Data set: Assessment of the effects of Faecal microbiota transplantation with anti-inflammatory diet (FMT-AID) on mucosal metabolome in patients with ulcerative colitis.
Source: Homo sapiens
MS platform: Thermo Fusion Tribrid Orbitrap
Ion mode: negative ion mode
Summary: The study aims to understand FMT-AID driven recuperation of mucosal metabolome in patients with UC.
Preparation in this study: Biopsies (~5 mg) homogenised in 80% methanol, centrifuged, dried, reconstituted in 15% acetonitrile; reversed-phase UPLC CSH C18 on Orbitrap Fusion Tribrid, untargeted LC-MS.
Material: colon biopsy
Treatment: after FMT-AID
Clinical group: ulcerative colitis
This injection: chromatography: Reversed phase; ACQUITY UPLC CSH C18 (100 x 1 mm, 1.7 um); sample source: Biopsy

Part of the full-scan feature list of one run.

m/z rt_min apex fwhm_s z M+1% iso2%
136.8721 12.02 5.6e4 16 - - -
134.8751 12.02 5.3e4 11 - - -
391.2853 12.02 3.7e4 14 - - -
130.9289 12.02 3.0e4 41 - - -
138.8690 12.02 1.9e4 14 - - -
270.9060 12.02 1.8e4 11 - - -
182.8609 12.02 1.8e4 14 - - -
148.9389 12.02 1.7e4 43 - - -
138.8708 12.02 1.7e4 14 - - -
140.8678 12.02 1.3e4 9 - - -
209.9191 12.02 1.3e4 9 - - -
156.9964 12.02 1.2e4 48 - - -
266.9193 12.02 1.2e4 28 - - -
434.8720 12.02 1.1e4 39 - - -
170.8332 12.05 1.0e5 53 - - -
168.8362 12.05 7.7e4 50 - - -
260.9023 12.05 3.4e4 41 - - -
166.9941 12.05 3.2e4 25 - - -
390.8744 12.05 2.6e4 34 - - -
287.6119 12.05 2.4e4 23 - - -
172.8320 12.05 2.1e4 55 - - -
506.1966 12.05 2.1e4 21 - - -
136.8944 12.05 1.7e4 39 - - -
155.0016 12.05 1.7e4 44 - - -
130.9410 12.05 1.6e4 39 - - -
130.9469 12.05 1.6e4 27 - - -
182.9000 12.05 1.3e4 59 - - -
126.9791 12.05 1.1e4 39 - - -
245.5649 12.05 1.1e4 16 - - -
372.9016 12.08 8.1e4 46 - - -
154.9740 12.08 6.4e4 34 - - -
260.9164 12.08 5.4e4 37 - - -
244.9716 12.08 5.2e4 20 - - -
198.9316 12.08 4.9e4 39 - - -
328.9038 12.08 3.8e4 34 - - -
174.8290 12.08 2.4e4 48 - - -
132.9483 12.08 2.1e4 46 - - -
396.8912 12.08 2.0e4 37 - - -
159.9468 12.08 1.3e4 25 - - -
526.8492 12.08 1.2e4 16 - - -
246.0625 12.08 1.2e4 12 - - -
430.8603 12.08 1.1e4 52 - - -
396.8771 12.08 1.0e4 16 - - -
218.9724 12.08 1.0e4 14 - - -
83.9307 12.08 1.0e4 37 - - -
257.9191 12.08 9.7e3 30 - - -
378.9185 12.11 1.2e5 43 - - -
266.0180 12.11 2.2e4 25 - - -
204.9567 12.11 2.0e4 32 - - -
238.0776 12.11 1.8e4 25 - - -
224.0619 12.11 1.8e4 28 - - -
458.8616 12.11 1.8e4 28 - - -
100.9354 12.11 1.7e4 37 - - -
316.1351 12.11 1.3e4 21 - - -
216.9767 12.11 1.3e4 20 - - -
266.0532 12.11 1.2e4 20 - - -
502.8596 12.11 1.2e4 32 - - -
362.8729 12.11 1.1e4 60 - - -
115.9237 12.11 1.0e4 32 - - -
246.0750 12.14 6.5e4 23 - - -
270.9709 12.14 3.4e4 21 - - -
315.1274 12.14 3.0e4 20 2 29 -
233.0573 12.14 2.4e4 27 - - -
226.9661 12.14 1.8e4 44 - - -
328.8897 12.14 1.8e4 34 - - -
323.1249 12.14 1.6e4 25 - - -
436.8772 12.14 1.6e4 46 - - -
311.9346 12.14 1.5e4 43 - - -
240.0751 12.14 1.4e4 16 - - -
202.9610 12.14 1.4e4 39 - - -
169.0142 12.14 1.3e4 80 - - -
164.9985 12.14 1.2e4 23 - - -
570.8472 12.14 1.2e4 34 - - -
202.9970 12.17 7.9e4 32 2 21 -
267.0440 12.17 6.1e4 28 2 36 -
440.8891 12.17 5.9e4 39 - - -
446.9061 12.17 5.2e4 41 - - -
231.0516 12.17 4.9e4 28 2 21 -
300.9023 12.17 4.5e4 57 - - -
185.0383 12.17 3.6e4 32 - - -
91.0132 12.17 3.3e4 30 - - -
242.9759 12.17 3.2e4 21 - - -
514.8935 12.17 2.7e4 44 - - -
576.8641 12.17 2.2e4 34 - - -
330.8993 12.17 1.8e4 36 - - -
248.0725 12.17 1.6e4 20 - - -
142.9289 12.17 1.5e4 64 - - -
115.9232 12.17 1.5e4 46 - - -
115.9346 12.17 1.4e4 27 - - -
262.0700 12.17 1.2e4 18 - - -
644.8515 12.17 1.1e4 21 - - -
498.8479 12.17 1.0e4 25 - - -
152.9784 12.20 8.0e4 53 - - -
192.9934 12.20 5.2e4 27 - - -
508.8766 12.20 3.4e4 32 - - -
368.8898 12.20 3.4e4 48 - - -
90.9941 12.20 3.2e4 7 - - -
294.9538 12.20 2.0e4 23 - - -
251.0309 12.20 1.7e4 21 - - -
174.9603 12.20 1.3e4 41 - - -
